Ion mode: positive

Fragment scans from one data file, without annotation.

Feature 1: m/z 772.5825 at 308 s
top [above 70% of base peak]:
163.0156; 295.0573

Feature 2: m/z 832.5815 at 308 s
top [above 70% of base peak]:
347.1386
mid [10-30%]:
375.1335; 407.1598; 559.2070
low [below 10%]:
315.1124; 316.1202; 332.1151; 339.2503; 343.1074; 555.1760; 587.2023; 619.2274; 619.4879

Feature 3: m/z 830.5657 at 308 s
top [above 70% of base peak]:
617.4740
low [below 10%]:
337.2345; 339.2502

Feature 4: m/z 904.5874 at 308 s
top [above 70% of base peak]:
331.0441
mid [10-30%]:
287.0544; 305.0650
low [below 10%]:
349.0544; 372.0708

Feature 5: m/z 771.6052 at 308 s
top [above 70% of base peak]:
375.0084

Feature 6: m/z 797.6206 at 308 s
top [above 70% of base peak]:
268.9979
high [30-70%]:
186.9953
mid [10-30%]:
104.9921

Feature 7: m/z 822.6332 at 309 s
top [above 70% of base peak]:
202.9694; 284.9721
high [30-70%]:
120.9663; 268.9982
mid [10-30%]:
186.9955
low [below 10%]:
104.9922

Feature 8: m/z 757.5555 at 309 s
top [above 70% of base peak]:
331.0446; 547.1206
mid [10-30%]:
306.9766; 519.1231
low [below 10%]:
83.0221; 158.8863; 243.0660; 266.0209; 280.0158; 280.6909; 346.3882; 349.0555; 457.1213; 527.1831; 529.1078

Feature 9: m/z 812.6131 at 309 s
top [above 70% of base peak]:
375.0085
low [below 10%]:
257.0743; 609.0938

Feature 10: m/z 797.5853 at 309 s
top [above 70% of base peak]:
596.0397
high [30-70%]:
405.0222
mid [10-30%]:
214.0059

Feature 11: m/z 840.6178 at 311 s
top [above 70% of base peak]:
619.2278; 619.4894
high [30-70%]:
339.2503
mid [10-30%]:
347.1386; 407.1598; 559.2072; 587.2025
low [below 10%]:
375.1330

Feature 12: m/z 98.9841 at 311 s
top [above 70% of base peak]:
97.0284
low [below 10%]:
97.0759

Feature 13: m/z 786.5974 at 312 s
top [above 70% of base peak]:
104.9922; 186.9952; 268.9978
high [30-70%]:
326.9463; 408.9494; 490.9527; 530.9454
mid [10-30%]:
244.9435; 448.9421; 572.9556; 594.9366; 612.9473
low [below 10%]:
270.0011; 366.9385; 409.9513; 433.0048; 512.9321; 676.9391

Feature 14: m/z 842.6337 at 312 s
top [above 70% of base peak]:
348.1419
high [30-70%]:
347.1385
mid [10-30%]:
376.1368; 408.1632; 560.2101; 588.2050; 620.2304
low [below 10%]:
316.1186; 317.1240; 339.2504; 340.2535; 343.1076; 344.1109; 375.1334; 407.1593; 556.1779; 620.4920

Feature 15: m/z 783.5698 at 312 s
top [above 70% of base peak]:
186.9952; 268.9978
high [30-70%]:
254.9823
mid [10-30%]:
104.9921
low [below 10%]:
172.9796

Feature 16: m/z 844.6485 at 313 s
top [above 70% of base peak]:
621.2427
high [30-70%]:
589.2173
mid [10-30%]:
349.1540
low [below 10%]:
377.1494; 409.1755; 557.1905; 561.2216; 621.4980

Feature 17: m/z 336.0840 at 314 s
top [above 70% of base peak]:
299.1384
low [below 10%]:
271.1436

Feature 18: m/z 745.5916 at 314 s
top [above 70% of base peak]:
301.0380
high [30-70%]:
257.0743

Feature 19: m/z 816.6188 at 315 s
top [above 70% of base peak]:
200.0407
high [30-70%]:
240.0329; 304.0252
low [below 10%]:
222.0221

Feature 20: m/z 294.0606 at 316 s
top [above 70% of base peak]:
272.1850
high [30-70%]:
85.0283; 213.1119
mid [10-30%]:
111.0803
low [below 10%]:
83.0853; 129.0907

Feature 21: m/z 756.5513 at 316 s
top [above 70% of base peak]:
136.9402
high [30-70%]:
202.9693; 218.9432; 284.9720
mid [10-30%]:
120.9663; 300.9459
low [below 10%]:
186.9955; 268.9984

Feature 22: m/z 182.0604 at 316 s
top [above 70% of base peak]:
174.1236
low [below 10%]:
87.0440; 104.0704; 174.0330

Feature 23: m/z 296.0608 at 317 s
top [above 70% of base peak]:
277.0886

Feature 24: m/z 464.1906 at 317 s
top [above 70% of base peak]:
287.0543; 331.0440
high [30-70%]:
305.0648
mid [10-30%]:
225.0540; 243.0647; 269.0437; 349.0545
low [below 10%]:
160.0603; 261.0753; 328.0807; 372.0712

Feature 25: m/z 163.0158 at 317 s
top [above 70% of base peak]:
158.1538
mid [10-30%]:
112.1119
low [below 10%]:
95.0854; 123.1167; 158.1174

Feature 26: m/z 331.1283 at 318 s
top [above 70% of base peak]:
214.0562

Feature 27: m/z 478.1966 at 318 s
top [above 70% of base peak]:
178.8730
high [30-70%]:
176.8751
mid [10-30%]:
94.0652; 94.9293; 183.0757; 290.6787

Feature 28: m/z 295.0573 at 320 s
top [above 70% of base peak]:
276.1259
mid [10-30%]:
132.0112; 212.1101; 230.1206; 230.1384; 258.1154; 258.1331; 259.0993; 276.1432
low [below 10%]:
76.0215; 86.0963; 97.0106; 132.1018; 137.0959; 144.1017; 154.1224; 172.1329; 195.0836; 212.1266; 213.0941; 223.0784; 248.1486

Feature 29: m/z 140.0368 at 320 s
top [above 70% of base peak]:
135.0026
mid [10-30%]:
75.8782; 105.0893; 127.8733

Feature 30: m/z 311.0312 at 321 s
top [above 70% of base peak]:
289.0888
low [below 10%]:
231.0836
